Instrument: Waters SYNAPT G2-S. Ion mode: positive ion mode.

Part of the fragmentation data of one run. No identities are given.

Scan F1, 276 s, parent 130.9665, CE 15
<peaks>
- 105.0724   10000
- 117.9568   9243
</peaks>

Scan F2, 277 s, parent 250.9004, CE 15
<peaks>
- 103.0545   3552
- 132.9066   8970
- 149.9070   10000
- 150.0298   2155
- 150.9055   1724
- 150.9117   7808
- 150.9199   6021
- 151.9245   4250
- 167.9188   1949
- 168.9151   2505
- 168.9270   3027
- 172.8761   2155
- 190.9358   1747
- 192.9347   2039
</peaks>

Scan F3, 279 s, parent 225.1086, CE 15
<peaks>
- 104.0500   2791
- 125.1500   1992
- 132.9057   10000
- 145.0903   2125
- 149.9049   9941
- 149.9105   5767
- 150.0206   1992
- 150.9144   3059
- 155.1577   2590
- 167.9150   7476
- 167.9193   2891
- 168.9258   2505
- 169.9119   2905
- 190.9341   3586
</peaks>

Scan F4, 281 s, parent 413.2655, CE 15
<peaks>
- 140.0675   10000
- 171.8592   7588
- 184.8515   8999
- 204.8304   9829
- 207.9762   7222
- 248.8214   6704
- 249.8350   9351
- 256.8472   9175
- 288.7853   7764
- 330.8184   6704
- 332.7573   9175
- 333.8051   6880
- 333.8593   8647
- 356.7665   8647
</peaks>

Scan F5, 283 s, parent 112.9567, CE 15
<peaks>
- 101.7862   10000
</peaks>

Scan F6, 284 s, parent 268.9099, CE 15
<peaks>
- 115.8650   5791
- 127.0621   4736
- 146.0585   4211
- 153.8640   5791
- 154.9348   4036
- 156.8915   10000
- 165.1979   8423
- 166.9368   8071
- 174.9002   4211
- 186.8349   4385
- 186.8844   4561
- 200.0473   4548
- 200.9293   4385
- 201.2401   5088
</peaks>

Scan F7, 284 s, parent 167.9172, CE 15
<peaks>
- 112.9566   4736
- 113.0385   6055
- 125.9641   7349
- 130.9659   10000
</peaks>

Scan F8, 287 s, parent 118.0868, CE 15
<peaks>
- 118.0868   10000
</peaks>

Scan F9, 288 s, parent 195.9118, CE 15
<peaks>
- 108.0791   5830
- 109.0295   3044
- 120.9508   7290
- 132.9033   2600
- 136.8935   3208
- 136.9290   2188
- 136.9678   4375
- 138.9544   6147
- 138.9622   10000
- 140.9539   3208
- 142.9060   8457
- 157.9820   5396
- 165.0713   2329
- 182.0777   7144
</peaks>

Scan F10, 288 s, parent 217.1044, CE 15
<peaks>
- 111.8919   1515
- 112.9026   1515
- 130.8902   10000
- 130.9253   2827
- 134.9444   2424
- 136.9179   1818
- 136.9271   3940
- 141.0124   5757
- 160.9295   2424
- 167.9194   2827
- 191.9209   1718
- 200.1077   1818
- 204.0955   3435
- 212.8352   1616
</peaks>

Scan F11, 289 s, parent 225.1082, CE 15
<peaks>
- 130.0645   1841
- 130.9103   1393
- 132.9053   10000
- 149.9048   7031
- 150.0393   2437
- 151.9056   2189
- 153.9137   1741
- 156.8907   2040
- 157.0750   1741
- 159.0782   1393
- 167.8698   1791
- 167.9166   3481
- 190.9326   2090
- 208.9473   2986
</peaks>

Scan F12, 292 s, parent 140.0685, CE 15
<peaks>
- 100.9594   6577
- 102.0123   10000
- 112.9923   9473
- 140.0674   4900
</peaks>

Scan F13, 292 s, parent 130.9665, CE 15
<peaks>
- 106.0693   10000
</peaks>

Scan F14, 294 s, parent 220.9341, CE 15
<peaks>
- 109.0066   1790
- 118.9251   1370
- 122.9506   1981
- 124.0004   1868
- 132.9021   2117
- 133.9111   10000
- 149.9269   3113
- 150.9133   2117
- 151.9245   4856
- 156.9757   1930
- 186.0985   1556
- 207.0256   1432
- 207.0348   1432
- 217.0462   1556
</peaks>

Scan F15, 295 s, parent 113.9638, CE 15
<peaks>
- 101.6458   10000
- 102.3216   7998
</peaks>

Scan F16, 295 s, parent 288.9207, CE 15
<peaks>
- 127.8625   5264
- 158.9272   10000
- 159.0272   6489
- 172.0788   5967
- 172.8619   4912
- 183.8819   4912
- 184.8636   6841
- 185.7933   6665
- 201.8909   5439
- 207.2300   5439
- 210.8751   8423
- 212.8701   5791
- 229.8723   7974
- 232.8219   5088
</peaks>

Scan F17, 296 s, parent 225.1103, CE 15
<peaks>
- 117.9071   1038
- 132.9035   5742
- 132.9083   1742
- 148.9359   1038
- 149.9072   10000
- 150.9048   991
- 150.9138   7925
- 152.0458   1085
- 156.8914   3643
- 156.8969   1284
- 164.9304   1085
- 167.9174   8066
- 176.8650   1321
- 209.9369   1273
</peaks>

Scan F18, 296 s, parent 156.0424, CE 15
<peaks>
- 113.9666   4407
- 116.1433   10000
- 116.9328   6104
- 143.0734   4399
</peaks>

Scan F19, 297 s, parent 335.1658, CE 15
<peaks>
- 173.8734   3657
- 189.8610   3826
- 189.8737   5356
- 196.9403   2382
- 201.8412   3315
- 205.8321   4678
- 206.9007   2522
- 213.8000   2805
- 227.9238   2805
- 254.8364   5020
- 272.8107   2976
- 279.8621   5020
- 335.1622   10000
- 335.1707   7178
</peaks>

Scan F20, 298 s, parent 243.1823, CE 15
<peaks>
- 102.0921   10000
- 123.1188   2322
- 129.9012   1875
- 132.9033   1964
- 134.0751   1964
- 157.8910   2322
- 184.1686   1964
- 185.8606   3125
- 201.0968   2322
- 202.1114   2145
- 206.0500   2856
- 208.8817   2233
- 227.0341   2856
- 233.0501   2676
</peaks>

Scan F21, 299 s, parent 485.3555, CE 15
<peaks>
- 102.0917   9429
- 174.8706   2120
- 183.0345   3459
- 184.1686   10000
- 302.1932   3853
- 318.7375   2455
- 347.4242   2231
- 350.8955   3125
- 364.7249   2844
- 378.7726   2175
- 386.2787   2622
- 421.7616   2231
- 485.3522   7441
- 485.3623   4941
</peaks>

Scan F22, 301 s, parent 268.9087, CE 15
<peaks>
- 122.9458   7661
- 132.9063   8726
- 138.9664   8511
- 155.8946   6172
- 163.9611   8296
- 171.0765   10000
- 174.8749   6172
- 188.8426   8726
- 192.8839   8296
- 195.8687   7446
- 197.1151   7661
- 206.8996   9575
- 217.9359   6382
- 227.9305   9785
</peaks>

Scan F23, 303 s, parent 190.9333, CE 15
<peaks>
- 104.9781   1085
- 105.0679   1827
- 107.0505   10000
- 113.1503   1542
- 116.0520   1142
- 121.0885   1998
- 123.9211   5366
- 132.9051   6934
- 135.0458   4797
- 139.0217   1713
- 152.9040   1875
- 153.8920   1599
- 171.0762   1256
- 173.0761   1085
</peaks>

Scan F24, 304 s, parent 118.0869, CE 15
<peaks>
- 104.1558   10000
- 118.0874   10000
</peaks>

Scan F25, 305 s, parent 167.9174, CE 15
<peaks>
- 112.9523   2837
- 113.9641   2239
- 120.9917   2537
- 130.9678   10000
- 149.0248   2239
- 150.0284   3582
</peaks>

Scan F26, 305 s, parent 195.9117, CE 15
<peaks>
- 106.9561   6201
- 116.9271   3201
- 118.0662   5000
- 120.9529   4399
- 132.9636   5601
- 134.9048   3401
- 138.9564   6201
- 138.9629   7061
- 138.9779   9399
- 153.9035   3799
- 154.9797   10000
- 157.8969   4199
- 181.0528   5200
- 185.9673   3601
</peaks>

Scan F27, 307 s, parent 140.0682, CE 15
<peaks>
- 100.9566   10000
- 103.0526   4324
- 118.9321   6758
- 127.0533   6758
- 136.0944   6484
</peaks>

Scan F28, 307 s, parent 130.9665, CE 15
<peaks>
- 131.0629   10000
</peaks>

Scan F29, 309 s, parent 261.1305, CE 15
<peaks>
- 120.0822   8281
- 132.9033   8506
- 133.9164   6265
- 142.0791   4924
- 171.0783   6040
- 172.1916   8726
- 172.8591   9175
- 178.1210   7383
- 185.9018   5146
- 209.8726   7832
- 211.8108   6714
- 215.0830   7163
- 232.8339   6938
- 261.1271   10000
</peaks>

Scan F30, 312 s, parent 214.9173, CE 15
<peaks>
- 100.1123   3572
- 102.1007   2285
- 118.9204   2715
- 129.0714   5288
- 132.9055   5288
- 134.9054   5713
- 140.9196   3142
- 143.0735   6001
- 148.9199   4285
- 155.8612   10000
- 156.9327   3713
- 175.1673   4570
- 194.9094   6714
- 207.0600   3000
</peaks>
